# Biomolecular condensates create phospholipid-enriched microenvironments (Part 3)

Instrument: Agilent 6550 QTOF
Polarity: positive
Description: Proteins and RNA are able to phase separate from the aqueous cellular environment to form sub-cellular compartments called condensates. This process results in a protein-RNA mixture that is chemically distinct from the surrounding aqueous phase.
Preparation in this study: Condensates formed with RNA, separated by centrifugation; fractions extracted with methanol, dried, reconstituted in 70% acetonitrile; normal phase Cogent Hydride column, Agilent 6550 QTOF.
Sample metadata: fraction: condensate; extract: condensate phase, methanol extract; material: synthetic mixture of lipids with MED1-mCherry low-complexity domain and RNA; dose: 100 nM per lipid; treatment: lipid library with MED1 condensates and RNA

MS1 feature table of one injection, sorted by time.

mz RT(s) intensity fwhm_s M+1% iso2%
399.351 545 5.5e3 24 - -
233.115 545 5.2e3 19 - -
122.081 546 4.6e4 48 - -
402.235 546 2.1e4 11 28 -
289.115 546 1.7e4 9 - -
332.184 546 1.3e4 44 - -
407.190 546 7.0e3 4 - -
330.256 546 6.5e3 19 - -
281.140 546 5.9e3 4 - -
171.108 546 5.4e3 18 - -
385.334 546 5.4e3 34 - -
674.463 547 2.6e4 68 - -
371.256 547 1.4e4 49 - -
341.304 547 1.0e4 48 - -
306.079 547 1.0e4 5 - -
707.018 547 8.3e3 11 - -
372.078 547 6.4e3 30 - -
337.235 547 6.0e3 26 - -
248.091 547 6.0e3 4 - -
347.332 547 5.7e3 11 - -
411.356 547 5.6e3 15 - -
356.319 547 5.5e3 9 - -
235.204 547 5.5e3 35 - -
427.380 547 5.1e3 13 - -
123.082 548 9.2e3 46 - -
111.043 548 7.5e3 15 - -
385.262 548 6.4e3 27 - -
201.113 548 5.9e3 16 - -
125.092 548 5.2e3 18 - -
703.022 549 1.3e4 17 65 90
195.131 549 1.1e4 9 - -
95.085 549 8.7e3 46 - -
339.342 549 8.1e3 16 - -
300.256 549 6.6e3 14 - -
228.162 549 6.4e3 33 - -
643.105 549 5.9e3 11 - -
270.248 549 5.7e3 32 - -
373.267 549 5.4e3 10 - -
298.277 549 5.2e3 13 - -
239.126 550 9.8e3 14 - -
258.242 550 7.4e3 13 - -
413.276 550 6.3e3 12 - -
412.280 551 1.6e4 46 - -
641.108 551 1.1e4 14 - -
263.125 551 5.6e3 27 - -
284.198 551 5.6e3 13 - -
220.145 552 4.0e4 15 - -
238.152 552 3.6e4 12 - -
353.012 552 3.5e4 12 - -
399.107 552 2.3e4 33 - -
220.170 552 2.2e4 100 - -
701.022 552 1.8e4 11 55 -
573.535 552 1.3e4 13 - -
675.466 552 1.3e4 50 - -
346.332 552 1.1e4 12 - -
575.548 552 1.1e4 14 39 -
251.128 552 1.1e4 20 - -
524.022 552 1.0e4 8 58 -
343.226 552 1.0e4 28 - -
343.256 552 9.9e3 36 - -
369.306 552 9.1e3 43 - -
458.472 552 8.7e3 10 - -
794.995 552 8.6e3 12 - -
287.192 552 8.4e3 42 - -
303.199 552 8.4e3 47 - -
232.154 552 8.2e3 44 - -
296.204 552 7.8e3 11 - -
259.159 552 7.7e3 11 - -
525.020 552 6.5e3 4 - -
523.024 552 6.5e3 7 - -
344.284 552 6.1e3 30 - -
340.216 552 5.4e3 14 - -
316.249 552 5.4e3 13 - -
264.159 552 5.0e3 9 - -
346.253 552 4.9e3 11 - -
370.252 553 1.9e4 74 - -
1047.034 553 1.1e4 9 67 71
264.196 553 9.4e3 18 - -
253.179 553 8.9e3 46 - -
1045.037 553 7.5e3 8 - -
835.587 553 7.2e3 10 82 -
247.226 553 6.8e3 22 - -
387.281 553 5.6e3 10 - -
383.351 553 5.4e3 7 - -
230.141 553 5.2e3 31 - -
332.242 553 4.6e3 6 - -
559.519 554 2.4e4 13 46 -
355.291 554 1.2e4 51 - -
357.271 554 9.3e3 12 - -
273.208 554 8.8e3 10 - -
796.991 554 8.1e3 11 - -
286.241 554 6.8e3 7 - -
357.304 554 6.5e3 9 - -
399.321 554 6.4e3 32 - -
706.453 554 5.9e3 32 - -
285.135 554 5.5e3 21 - -
223.134 554 5.3e3 10 - -
309.240 554 4.4e3 9 - -
561.534 555 1.2e4 10 - -
299.227 555 1.2e4 33 - -
341.275 555 9.6e3 48 - -
270.172 555 6.7e3 6 - -
327.078 555 5.5e3 12 - -
359.249 555 4.5e3 10 - -
414.280 555 4.2e3 5 - -
547.519 556 4.4e4 13 42 -
185.092 556 2.7e4 14 - -
283.201 556 2.1e4 55 - -
371.001 556 1.8e4 16 - -
313.242 556 1.3e4 10 - -
721.006 556 1.0e4 12 - -
114.056 556 1.0e4 9 - -
111.053 556 9.4e3 15 - -
185.117 556 7.8e3 44 - -
263.122 556 7.5e3 8 - -
318.301 557 3.1e4 10 - -
138.091 557 2.8e4 145 - -
122.095 557 2.6e4 63 - -
262.106 557 1.2e4 8 - -
719.010 557 1.1e4 13 - -
211.134 557 1.0e4 6 - -
593.488 557 9.2e3 10 - -
249.072 557 9.1e3 13 - -
385.305 557 7.5e3 32 - -
246.172 557 7.3e3 10 - -
372.996 557 7.3e3 12 - -
212.169 557 7.0e3 18 - -
470.101 557 6.1e3 4 - -
341.241 557 5.6e3 15 - -
214.145 557 4.9e3 10 - -
335.233 558 4.5e4 55 - -
124.086 558 3.9e4 70 - -
545.504 558 3.5e4 13 41 -
533.503 558 3.5e4 12 40 -
210.135 558 3.5e4 12 - -
473.265 558 2.5e4 57 42 -
150.076 558 1.8e4 29 - -
125.071 558 1.3e4 30 - -
348.185 558 1.0e4 39 - -
139.087 558 1.0e4 17 - -
259.197 558 9.5e3 11 - -
398.222 558 8.2e3 5 - -
252.126 558 7.9e3 7 - -
360.362 558 7.5e3 8 - -
452.483 558 6.8e3 6 - -
397.340 558 6.6e3 16 - -
814.501 558 6.4e3 4 - -
543.488 558 6.3e3 5 - -
242.179 558 6.2e3 37 - -
183.138 558 5.8e3 11 - -
359.184 558 5.6e3 5 - -
218.139 558 5.5e3 9 - -
262.251 558 5.4e3 8 - -
401.298 558 5.2e3 6 - -
180.139 558 5.1e3 6 - -
207.138 558 5.0e3 8 - -
159.077 559 4.9e4 12 - -
173.092 559 4.1e4 12 - -
106.050 559 3.3e4 7 - -
784.490 559 2.6e4 12 45 -
262.180 559 2.0e4 14 - -
461.359 559 1.4e4 41 - -
332.109 559 1.4e4 7 - -
416.226 559 7.7e3 7 - -
376.211 559 6.1e3 7 - -
563.441 559 5.4e3 5 - -
446.261 560 1.4e4 6 - -
565.457 561 2.2e4 8 - -
291.266 563 3.1e4 120 - -
261.145 564 2.2e4 10 - -
354.012 566 4.0e4 7 - -
660.119 570 3.0e4 5 - -
345.070 571 5.1e4 21 - -
655.124 571 3.5e4 10 - -
443.233 571 2.8e4 5 - -
386.094 576 3.1e4 24 - -
370.368 578 3.2e4 9 - -
312.326 582 2.5e4 10 - -
342.337 583 4.8e4 10 - -
284.295 585 2.7e4 11 - -
298.347 585 1.7e4 4 - -
122.060 586 3.9e4 9 - -
306.130 586 3.8e4 15 - -
323.135 586 3.1e4 44 - -
209.119 586 2.0e4 41 - -
107.049 587 4.5e4 9 - -
203.068 588 4.2e4 9 - -
314.305 589 3.7e4 9 - -
358.366 589 2.2e4 7 - -
208.119 589 2.1e4 7 - -
309.327 590 1.7e4 6 - -
191.103 591 1.9e4 29 - -
421.342 591 1.5e4 5 - -
330.070 592 2.6e4 12 - -
256.264 592 1.5e4 5 - -
267.214 592 1.4e4 21 - -
340.358 593 1.3e4 9 - -
370.092 595 2.6e4 11 - -
286.274 595 1.7e4 8 - -
188.103 596 4.6e4 12 - -
244.206 596 4.1e4 15 - -
159.076 596 3.4e4 13 - -
374.342 596 2.8e4 12 - -
246.109 596 2.8e4 11 - -
247.093 596 2.6e4 13 - -
330.336 596 1.4e4 5 - -
281.295 596 1.4e4 7 - -
165.113 596 1.2e4 7 - -
186.088 597 1.7e4 9 - -
460.295 597 1.2e4 7 - -
244.264 598 1.6e4 6 - -
275.136 598 1.5e4 7 - -
368.425 599 2.6e4 12 - -
402.358 599 2.5e4 10 - -
351.300 599 1.7e4 8 - -
393.312 599 1.3e4 5 - -
637.136 600 2.9e4 9 - -
230.248 601 3.2e4 12 - -
228.232 601 1.9e4 13 - -
258.243 601 1.4e4 6 - -
302.305 601 1.3e4 6 - -
651.143 601 1.1e4 4 - -
412.320 602 3.4e4 11 - -
376.357 602 1.3e4 16 - -
254.175 602 1.2e4 10 - -
262.180 603 4.5e4 13 - -
346.022 603 4.3e4 10 - -
214.181 603 3.4e4 13 - -
342.373 603 2.5e4 12 - -
222.116 603 2.1e4 40 - -
137.096 603 2.0e4 11 - -
346.311 603 1.6e4 9 - -
195.186 603 1.6e4 11 - -
413.332 603 1.4e4 13 - -
252.240 603 1.1e4 21 - -
202.217 603 1.1e4 6 - -
249.221 603 1.0e4 18 - -
367.148 604 3.6e4 11 - -
323.270 604 1.5e4 8 - -
360.036 604 1.2e4 4 - -
193.159 604 1.1e4 5 - -
121.051 604 1.1e4 21 - -
210.188 604 1.1e4 4 - -
291.012 605 1.5e4 8 - -
263.235 606 1.4e4 22 - -
242.284 607 3.5e4 12 - -
226.152 607 2.8e4 46 - -
326.205 607 2.8e4 50 - -
312.191 607 2.5e4 43 - -
461.359 607 2.5e4 37 - -
371.048 607 2.5e4 7 - -
226.179 607 2.3e4 13 - -
219.138 607 1.9e4 36 - -
200.201 607 1.3e4 6 - -
331.100 607 1.3e4 16 - -
413.284 607 1.2e4 19 - -
357.267 607 1.1e4 7 - -
227.202 608 1.4e4 12 - -
473.265 609 3.0e4 39 - -
198.129 609 2.1e4 9 - -
260.166 609 1.7e4 33 - -
149.023 609 1.5e4 31 - -
342.015 609 1.1e4 13 - -
309.253 610 4.0e4 10 - -
237.221 610 2.8e4 44 - -
482.307 610 2.0e4 14 - -
291.130 610 2.0e4 9 - -
227.207 610 1.7e4 9 - -
319.167 610 1.5e4 10 - -
185.056 610 1.5e4 6 - -
367.222 610 1.4e4 16 - -
721.506 610 1.1e4 14 - -
241.217 610 1.1e4 20 - -
341.280 610 1.0e4 13 - -
285.216 610 9.4e3 10 - -
184.206 611 3.8e4 9 - -
181.170 611 2.5e4 13 - -
224.128 611 1.6e4 33 - -
312.362 611 1.5e4 9 - -
946.579 611 1.3e4 9 - -
327.263 611 1.0e4 12 - -
385.305 611 1.0e4 12 - -
282.207 612 4.0e4 11 - -
636.460 612 3.7e4 11 36 -
283.204 612 2.7e4 24 - -
139.087 612 2.7e4 9 - -
302.197 612 2.4e4 43 - -
371.254 612 1.8e4 30 - -
379.183 612 1.7e4 28 - -
209.154 612 1.3e4 30 - -
496.340 612 1.2e4 4 - -
412.282 613 3.4e4 37 - -
185.092 613 3.1e4 11 - -
211.181 613 2.2e4 13 - -
343.224 613 1.4e4 21 - -
371.288 613 1.1e4 11 - -
348.326 613 9.9e3 5 - -
234.109 614 3.8e4 11 - -
213.194 614 2.6e4 8 - -
309.216 614 2.6e4 12 - -
212.119 614 1.6e4 8 - -
246.243 614 1.5e4 8 - -
209.193 614 1.4e4 24 - -
317.057 614 1.4e4 19 - -
208.170 614 1.3e4 31 - -
411.287 614 1.3e4 21 - -
343.258 614 1.1e4 18 - -
257.933 615 4.6e4 19 - -
507.153 615 9.1e3 4 - -
161.095 615 8.8e3 4 - -
141.066 616 1.7e4 8 - -
235.171 616 1.4e4 29 - -
427.281 616 9.2e3 6 - -
167.154 617 3.7e4 12 - -
170.092 617 2.1e4 9 - -
197.154 617 1.4e4 31 - -
585.224 618 1.3e4 5 - -
199.177 619 2.0e4 10 - -
281.221 620 2.5e4 9 - -
331.054 620 1.5e4 10 - -
371.075 621 1.8e4 10 - -
825.087 621 1.5e4 5 - -
153.138 622 3.2e4 13 - -
422.327 622 1.4e4 6 - -
229.155 623 1.5e4 7 - -
182.190 624 4.7e4 20 - -
316.073 624 4.0e4 4 - -
185.165 624 3.8e4 7 - -
222.149 624 3.6e4 9 - -
317.067 624 2.6e4 7 - -
143.082 624 1.9e4 15 - -
921.222 624 1.9e4 4 - -
504.320 624 1.7e4 7 - -
185.092 625 2.4e4 4 - -
899.248 625 2.3e4 6 - -
253.191 626 4.1e4 5 - -
905.256 626 3.5e4 5 - -
171.149 626 3.5e4 7 - -
327.137 626 2.1e4 4 - -
254.223 626 2.0e4 9 - -
125.107 627 5.0e4 10 - -
196.135 627 2.7e4 4 - -
280.237 627 2.2e4 12 - -
240.209 627 2.1e4 9 - -
666.207 628 2.5e4 5 - -
180.138 628 2.3e4 8 - -
97.076 628 2.3e4 5 - -
157.133 628 1.9e4 5 - -
728.232 628 1.7e4 4 - -
111.092 629 4.8e4 6 - -
102.127 629 2.5e4 7 - -
104.070 629 2.3e4 9 - -
166.107 629 1.8e4 8 - -
257.173 630 4.5e4 9 - -
212.176 630 3.3e4 9 - -
115.123 630 3.0e4 10 - -
358.155 630 1.6e4 4 - -
762.334 631 2.5e4 7 - -
725.260 631 1.3e4 6 - -
613.174 632 4.2e4 11 - -
129.102 632 1.7e4 6 - -
225.196 633 3.1e4 10 - -
211.188 633 2.4e4 10 - -
187.071 634 4.8e4 6 - -
189.087 634 4.5e4 14 - -
379.183 634 4.1e4 9 - -
629.151 634 3.3e4 6 - -
412.281 634 3.2e4 9 - -
176.140 634 2.4e4 8 - -
247.140 634 1.8e4 4 - -
259.141 634 1.6e4 4 - -
715.489 634 1.5e4 5 - -
343.223 634 1.3e4 4 - -
473.265 635 2.1e4 7 - -
283.202 635 1.8e4 7 - -
343.111 635 1.6e4 4 - -
461.358 635 1.6e4 7 - -
337.899 636 3.0e4 4 - -
324.275 636 1.7e4 4 - -
661.083 641 3.9e4 5 - -
624.139 660 3.1e4 5 - -
182.154 665 1.8e4 7 - -
201.087 665 1.3e4 18 - -
310.261 666 3.0e4 10 - -
570.360 669 5.0e4 15 57 -
279.206 669 1.6e4 11 - -
222.117 673 1.1e4 10 - -
176.139 674 2.3e4 32 - -
178.107 675 4.4e4 10 - -
191.103 681 3.8e4 10 - -
299.106 688 1.5e4 111 - -
131.082 698 1.1e4 6 - -
412.281 699 2.3e4 136 - -
261.108 701 1.2e4 32 - -
473.265 702 1.8e4 153 - -
215.150 703 3.1e4 14 - -
278.193 703 2.2e4 62 - -
143.081 704 1.8e4 172 - -
370.163 707 2.7e4 11 - -
173.092 708 3.4e4 128 - -
